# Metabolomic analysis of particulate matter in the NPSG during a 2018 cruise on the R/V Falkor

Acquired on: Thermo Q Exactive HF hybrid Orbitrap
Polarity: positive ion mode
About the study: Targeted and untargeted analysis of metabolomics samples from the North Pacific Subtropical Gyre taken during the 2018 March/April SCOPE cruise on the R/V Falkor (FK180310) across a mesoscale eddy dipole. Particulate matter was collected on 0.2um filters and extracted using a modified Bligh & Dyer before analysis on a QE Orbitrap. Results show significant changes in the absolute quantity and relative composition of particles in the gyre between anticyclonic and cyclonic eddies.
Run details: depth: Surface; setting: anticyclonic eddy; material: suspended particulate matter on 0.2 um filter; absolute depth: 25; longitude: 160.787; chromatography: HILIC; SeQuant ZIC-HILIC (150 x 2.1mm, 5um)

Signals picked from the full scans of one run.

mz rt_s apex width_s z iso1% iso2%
471.557 553 1.5e5 39 - - -
60.082 553 1.3e5 5 - - -
105.104 553 1.2e5 5 - - -
230.047 553 1.0e5 64 - - -
204.123 553 9.3e4 7 - - -
422.547 553 9.0e4 26 - - -
821.070 553 9.0e4 41 - - -
666.054 553 8.5e4 54 - - -
286.045 553 8.2e4 17 - - -
390.054 553 8.1e4 41 - - -
183.160 553 7.7e4 12 - - -
601.069 553 7.7e4 40 - - -
602.067 553 6.4e4 25 - - -
105.091 553 6.1e4 55 - - -
725.049 553 5.3e4 30 - - -
227.295 553 5.3e4 17 - - -
556.553 553 4.8e4 21 - - -
581.557 553 4.6e4 13 - - -
288.180 553 4.6e4 5 - - -
346.038 553 4.4e4 28 - - -
421.549 554 1.8e5 28 - - -
870.080 554 1.8e5 25 - - -
90.092 554 1.5e5 7 - - -
449.048 554 1.3e5 50 - - -
819.072 554 1.1e5 43 - - -
550.562 554 8.2e4 38 - - -
740.566 554 8.1e4 16 - - -
817.075 554 7.4e4 47 - - -
741.566 554 6.7e4 23 - - -
877.567 554 4.9e4 11 - - -
71.038 554 2.0e5 49 - - -
184.144 554 1.7e5 5 - - -
140.107 554 1.1e5 8 - - -
875.569 554 7.0e4 23 - - -
577.563 554 5.9e4 8 - - -
365.500 554 3.8e4 9 - - -
505.048 555 2.1e5 44 - - -
392.051 555 1.9e5 33 - - -
201.123 555 1.8e5 5 - - -
416.556 555 1.5e5 28 - - -
144.113 555 1.4e5 5 - - -
110.060 555 1.2e5 5 - - -
86.097 555 1.1e5 4 - - -
172.144 555 9.9e4 4 - - -
309.551 555 6.4e4 38 - - -
90.061 555 5.7e4 46 - - -
194.070 555 4.2e4 30 - - -
420.550 556 2.9e5 39 - - -
604.064 556 2.8e5 39 - - -
344.041 556 2.7e5 61 - - -
87.092 556 2.7e5 4 - - -
128.118 556 2.6e5 5 - - -
126.103 556 2.5e5 4 - - -
364.552 556 2.3e5 37 - - -
289.041 556 2.3e5 55 - - -
109.076 556 2.2e5 4 - - -
135.047 556 2.1e5 7 - - -
134.118 556 2.0e5 4 - - -
313.545 556 1.9e5 33 - - -
554.556 556 1.8e5 16 1 58 -
472.555 556 1.7e5 33 - - -
85.077 556 1.5e5 4 - - -
878.068 556 1.5e5 26 1 45 -
551.561 556 1.4e5 28 - - -
114.103 556 1.4e5 5 - - -
601.018 556 1.4e5 27 - - -
363.553 556 1.3e5 28 - - -
760.028 556 1.3e5 36 - - -
367.547 556 1.3e5 29 - - -
99.092 556 1.2e5 5 - - -
869.081 556 1.0e5 12 - - -
602.016 556 1.0e5 26 - - -
759.031 556 9.9e4 31 - - -
138.103 556 9.5e4 4 - - -
524.560 556 8.8e4 25 - - -
654.072 556 8.1e4 29 - - -
440.012 556 8.1e4 11 - - -
234.041 556 7.3e4 62 - - -
439.013 556 7.0e4 39 - - -
738.570 556 7.0e4 18 - - -
325.966 556 6.7e4 28 - - -
486.973 556 6.0e4 49 - - -
582.558 556 5.2e4 7 - - -
765.019 556 4.9e4 22 - - -
528.554 556 4.9e4 15 - - -
216.015 556 4.7e4 26 - - -
604.014 556 3.9e4 17 - - -
311.548 557 2.9e5 37 - - -
549.065 557 2.9e5 43 - - -
312.547 557 2.6e5 41 - - -
713.566 557 2.3e5 26 - - -
366.549 557 2.1e5 39 - - -
664.058 557 1.9e5 48 - - -
762.025 557 1.5e5 31 1 76 -
600.020 557 1.4e5 36 - - -
112.087 557 1.2e5 5 - - -
314.544 557 1.1e5 35 - - -
873.573 557 9.3e4 31 - - -
758.030 557 9.2e4 15 - - -
139.098 557 9.2e4 6 - - -
710.570 557 8.3e4 41 - - -
121.076 557 8.3e4 4 - - -
526.557 557 7.4e4 23 - - -
579.561 557 7.2e4 36 - - -
327.964 557 6.5e4 35 - - -
717.560 557 6.1e4 23 - - -
199.008 557 5.5e4 28 - - -
714.565 558 2.3e5 28 - - -
86.072 558 2.0e5 6 - - -
397.044 558 1.7e5 49 - - -
761.028 558 1.3e5 31 - - -
359.508 558 1.2e5 27 - - -
610.055 558 1.1e5 27 - - -
823.066 558 6.4e4 36 - - -
127.098 558 6.2e4 6 - - -
871.575 558 5.6e4 25 - - -
104.050 558 5.3e4 27 - - -
488.970 558 5.3e4 19 - - -
361.505 558 5.0e4 31 - - -
742.564 558 4.3e4 10 - - -
474.552 559 1.2e5 20 - - -
498.057 559 1.1e5 43 - - -
360.507 559 1.0e5 24 - - -
874.571 559 9.9e4 20 - - -
100.087 559 7.9e4 12 - - -
208.984 559 7.8e4 76 - - -
598.022 559 7.6e4 49 - - -
167.958 559 7.1e4 59 - - -
502.002 559 6.4e4 18 - - -
438.015 559 5.3e4 6 - - -
184.984 559 5.1e4 24 - - -
90.526 559 3.9e4 6 - - -
174.995 560 2.9e5 65 - - -
153.984 560 2.0e5 72 - - -
185.981 561 1.5e5 69 - - -
578.561 561 9.1e4 27 - - -
607.559 561 6.7e4 15 - - -
500.005 561 5.1e4 6 - - -
723.052 562 2.4e5 56 - - -
712.568 562 2.0e5 30 - - -
310.550 562 1.7e5 48 - - -
500.054 562 1.2e5 32 - - -
470.558 562 1.0e5 34 - - -
206.987 562 9.0e4 60 - - -
525.558 562 8.6e4 19 - - -
737.572 562 5.9e4 16 - - -
420.050 562 5.5e4 10 - - -
133.968 562 5.2e4 29 - - -
103.551 562 3.9e4 16 - - -
597.024 562 3.9e4 12 - - -
871.078 563 2.9e5 37 - - -
337.051 563 2.6e5 46 - - -
341.045 563 2.4e5 53 - - -
877.069 563 2.1e5 36 - - -
104.082 563 1.4e5 10 - - -
599.022 563 1.2e5 29 - - -
716.562 563 1.1e5 23 - - -
757.029 563 4.7e4 5 - - -
442.009 563 3.8e4 8 - - -
603.015 564 7.3e4 27 - - -
661.060 564 6.1e4 13 - - -
441.010 564 4.3e4 20 - - -
764.021 565 7.2e4 20 - - -
469.560 565 6.4e4 8 - - -
876.568 565 6.0e4 17 - - -
117.055 566 1.2e5 20 - - -
121.089 566 8.6e4 14 - - -
358.510 566 7.7e4 17 - - -
182.987 566 5.2e4 21 - - -
180.077 567 1.1e5 18 - - -
171.010 567 5.2e4 32 - - -
76.027 567 4.0e4 9 - - -
219.960 568 2.2e5 61 - - -
238.984 568 8.3e4 53 - - -
234.989 569 1.0e5 59 - - -
95.546 569 7.9e4 32 - - -
227.298 569 4.8e4 21 - - -
96.045 569 4.4e4 16 - - -
124.087 570 1.7e5 12 - - -
128.983 570 7.0e4 65 - - -
581.556 570 4.8e4 6 - - -
185.987 570 4.5e4 24 - - -
276.957 570 4.0e4 14 - - -
236.987 571 1.3e5 66 - - -
174.004 571 7.9e4 52 - - -
188.968 571 4.7e4 23 - - -
199.014 572 2.0e5 46 - - -
214.017 572 1.4e5 84 - - -
200.002 572 8.8e4 69 - - -
216.021 572 8.8e4 44 - - -
368.496 572 7.1e4 35 - - -
165.113 572 4.2e4 9 - - -
168.954 573 2.2e5 70 - - -
182.970 573 1.1e5 42 - - -
367.497 573 8.4e4 15 - - -
181.069 573 7.7e4 17 - - -
211.978 573 5.4e4 39 - - -
174.988 574 1.4e5 45 - - -
221.957 574 1.3e5 55 - - -
184.967 574 1.2e5 63 - - -
716.025 574 6.6e4 17 - - -
366.499 574 5.8e4 24 - - -
186.965 574 5.3e4 45 - - -
301.906 575 1.5e5 13 - - -
217.963 575 1.5e5 61 - - -
213.981 575 8.4e4 69 - - -
165.961 575 6.8e4 69 - - -
130.980 575 6.1e4 45 - - -
141.067 575 4.6e4 36 - - -
187.984 575 3.9e4 6 - - -
209.981 576 2.7e5 72 - - -
290.930 576 2.5e5 21 - - -
265.929 576 1.7e5 17 - - -
117.955 576 1.2e5 30 - - -
174.010 576 7.8e4 27 - - -
170.951 576 5.5e4 28 - - -
172.955 576 4.8e4 29 - - -
343.005 576 4.3e4 8 - - -
162.076 576 4.3e4 5 - - -
172.007 576 2.4e5 70 - - -
212.020 576 1.8e5 79 - - -
263.932 576 1.2e5 14 - - -
120.066 576 4.3e4 14 - - -
176.992 577 1.1e5 39 - - -
305.908 577 6.8e4 14 - - -
292.927 578 1.4e5 17 - - -
303.902 578 9.4e4 13 - - -
171.994 578 8.1e4 36 - - -
186.971 578 7.4e4 39 - - -
269.924 578 5.2e4 10 - - -
307.940 578 4.5e4 7 - - -
266.914 578 4.1e4 15 - - -
291.933 579 2.5e5 18 - - -
277.953 579 2.2e5 17 - - -
170.958 579 1.9e5 40 - - -
269.105 579 1.9e5 19 - - -
275.956 579 1.7e5 16 - - -
293.923 579 1.5e5 17 - - -
198.965 579 1.4e5 14 - - -
267.926 579 1.1e5 15 - - -
299.909 579 7.3e4 16 - - -
313.883 579 6.9e4 10 - - -
266.930 579 5.7e4 14 - - -
296.882 579 5.6e4 9 - - -
315.880 579 5.6e4 14 - - -
387.846 579 5.4e4 17 - - -
270.914 579 4.0e4 17 - - -
241.930 579 3.9e4 6 - - -
252.904 580 2.1e5 14 - - -
250.907 580 1.7e5 14 - - -
385.849 580 1.1e5 10 - - -
279.950 580 1.0e5 15 - - -
383.852 580 9.6e4 13 - - -
294.885 580 7.8e4 9 - - -
254.901 580 7.4e4 14 - - -
161.033 580 6.8e4 11 - - -
234.974 580 6.6e4 8 - - -
399.830 580 5.8e4 5 - - -
277.906 580 5.6e4 10 - - -
279.903 580 4.9e4 13 - - -
200.962 581 1.2e5 13 - - -
236.926 581 9.4e4 13 - - -
236.971 581 6.9e4 7 - - -
260.953 581 5.7e4 4 - - -
292.888 581 5.7e4 11 - - -
117.991 581 4.5e4 18 - - -
132.077 582 2.6e5 19 - - -
216.963 582 1.9e5 6 - - -
218.960 582 1.5e5 6 - - -
261.984 582 1.5e5 7 - - -
232.941 582 1.3e5 6 - - -
145.001 582 1.3e5 29 - - -
234.938 582 1.1e5 7 - - -
273.967 582 8.3e4 6 - - -
258.984 582 8.2e4 4 - - -
148.043 582 7.9e4 13 - - -
262.950 582 7.0e4 6 - - -
197.096 582 6.8e4 12 - - -
275.964 582 4.8e4 6 - - -
185.031 583 2.6e5 27 - - -
90.055 583 2.5e5 11 - - -
199.997 583 2.1e5 6 - - -
242.987 583 1.8e5 8 - - -
256.987 583 1.5e5 5 - - -
217.007 583 1.3e5 9 - - -
99.980 583 1.2e5 20 - - -
244.984 583 9.4e4 9 - - -
286.976 583 8.9e4 8 - - -
210.076 583 7.6e4 10 - - -
244.018 583 7.6e4 6 - - -
219.005 583 7.1e4 8 - - -
216.972 584 1.9e5 8 - - -
180.999 584 7.8e4 18 - - -
95.049 584 7.1e4 8 - - -
95.048 584 5.0e4 20 - - -
190.107 585 2.5e5 13 - - -
437.997 585 1.6e5 21 - - -
156.077 585 1.5e5 11 - - -
93.022 585 9.3e4 27 - - -
250.128 585 8.9e4 153 - - -
129.066 585 6.0e4 15 - - -
398.968 585 5.3e4 9 - - -
153.102 585 4.9e4 8 - - -
111.069 586 2.4e5 14 - - -
110.072 586 1.9e5 147 - - -
138.027 586 1.8e5 193 - - -
396.970 586 1.2e5 44 - - -
439.995 586 8.6e4 35 - - -
414.980 586 8.2e4 12 - - -
266.223 586 8.1e4 281 - - -
279.001 586 6.9e4 10 - - -
542.940 586 6.6e4 9 - - -
165.114 586 6.5e4 13 - - -
332.075 586 6.1e4 11 - - -
254.999 586 6.0e4 48 - - -
139.972 586 5.6e4 13 - - -
360.201 586 5.0e4 6 - - -
100.087 586 4.7e4 6 - - -
189.076 586 4.6e4 10 - - -
126.022 587 2.9e5 17 - - -
367.094 587 2.7e5 15 - - -
179.054 587 1.5e5 193 - - -
222.057 587 1.5e5 186 - - -
228.123 587 9.3e4 145 - - -
242.139 587 8.2e4 187 - - -
256.001 587 7.3e4 12 - - -
206.077 587 6.9e4 24 - - -
122.072 587 6.6e4 29 - - -
228.159 587 6.5e4 199 - - -
394.007 587 6.1e4 16 - - -
218.102 587 6.0e4 38 - - -
283.282 587 4.5e4 6 - - -
199.006 588 2.4e5 190 - - -
314.997 588 2.1e5 44 - - -
309.041 588 1.9e5 26 - - -
206.102 588 1.5e5 23 - - -
185.026 588 1.1e5 29 - - -
250.111 588 8.8e4 14 - - -
438.998 588 7.1e4 28 - - -
149.060 588 7.0e4 10 - - -
96.045 588 6.0e4 43 - - -
166.082 588 6.0e4 10 - - -
184.075 588 5.9e4 11 - - -
308.990 588 5.7e4 11 - - -
222.149 588 5.0e4 9 - - -
257.102 588 4.9e4 16 - - -
127.112 588 4.4e4 5 - - -
314.002 589 2.0e5 188 - - -
83.015 589 1.8e5 191 - - -
352.980 589 9.1e4 16 - - -
115.557 589 8.1e4 72 - - -
397.971 589 6.6e4 19 - - -
232.118 589 6.1e4 23 - - -
160.012 589 5.2e4 8 - - -
259.008 589 4.1e4 4 - - -
140.004 589 2.9e5 189 - - -
146.092 589 2.3e5 14 - - -
303.119 589 1.9e5 15 - - -
158.015 589 1.9e5 190 - - -
142.002 589 8.5e4 170 - - -
275.071 589 7.7e4 8 - - -
190.956 589 6.4e4 10 - - -
332.170 589 6.0e4 10 - - -
60.058 589 5.8e4 12 - - -
501.914 589 4.7e4 11 - - -
313.164 591 4.6e4 13 - - -
238.988 592 8.0e4 45 - - -
159.117 592 4.2e4 6 - - -
227.018 593 2.6e5 189 - - -
192.069 593 8.9e4 15 - - -
418.243 593 7.8e4 47 - - -
214.107 593 6.8e4 49 - - -
95.546 593 5.6e4 4 - - -
299.149 593 5.1e4 12 - - -
280.176 593 4.8e4 10 - - -
167.143 593 4.8e4 6 - - -
125.060 594 2.1e5 384 - - -
210.051 594 6.5e4 8 - - -
143.055 594 6.5e4 24 - - -
84.081 594 5.6e4 12 - - -
240.998 595 1.6e5 189 - - -
220.118 595 1.4e5 19 - - -
125.082 595 1.4e5 405 - - -
202.107 595 1.2e5 37 - - -
217.107 595 1.0e5 203 - - -
232.154 595 9.1e4 179 - - -
98.060 595 8.4e4 363 - - -
140.067 595 8.1e4 45 - - -
341.196 595 6.5e4 12 - - -
195.974 595 5.9e4 20 - - -
119.069 595 5.6e4 13 - - -
408.259 595 5.5e4 6 - - -
286.165 595 5.2e4 23 - - -
143.070 595 5.2e4 4 - - -
244.118 595 4.9e4 9 - - -
376.197 595 4.3e4 6 - - -
183.113 595 4.2e4 11 - - -
171.076 596 1.7e5 17 - - -
153.055 596 1.4e5 294 - - -
264.144 596 1.0e5 197 - - -
